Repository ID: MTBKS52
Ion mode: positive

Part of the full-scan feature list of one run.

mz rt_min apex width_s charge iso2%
115.969 6.44 1.7e1 8 - -
156.006 6.44 7.1e0 5 - -
112.527 6.44 5.1e0 6 - -
117.963 6.44 7.1e0 9 - -
201.018 6.45 3.1e1 5 - -
102.096 6.45 2.7e1 10 - -
420.124 6.46 5.1e0 3 - -
171.153 6.46 4.1e0 7 - -
182.992 6.47 2.8e1 3 - -
169.984 6.47 2.0e1 6 - -
115.973 6.48 1.7e1 6 - -
139.963 6.49 7.1e0 8 - -
223.995 6.50 4.1e0 8 - -
112.520 6.51 1.0e1 3 - -
127.973 6.51 4.1e0 4 - -
153.135 6.53 5.1e0 5 - -
185.992 6.54 1.6e1 3 - -
171.996 6.54 8.1e0 5 - -
142.970 6.55 1.6e1 8 - -
156.971 6.55 7.1e0 5 - -
107.073 6.55 3.0e0 6 - -
241.891 6.57 1.1e1 5 1 -
117.939 6.57 6.1e0 9 - -
185.989 6.58 1.5e1 3 - -
143.964 6.58 1.0e1 5 - -
155.985 6.58 6.1e0 4 - -
153.007 6.59 4.4e0 3 - -
300.894 6.59 4.1e0 7 - -
549.328 6.60 1.5e1 5 - -
102.036 6.60 5.4e0 8 - -
112.970 6.61 1.1e1 5 - -
100.018 6.61 7.1e0 4 - -
147.970 6.63 4.1e0 4 - -
149.959 6.64 1.0e1 8 - -
126.971 6.64 9.0e0 5 - -
301.260 6.65 1.1e1 2 - -
201.021 6.66 2.9e1 5 - -
185.992 6.66 2.2e1 4 - -
155.980 6.66 7.1e0 4 - -
100.015 6.66 7.1e0 6 - -
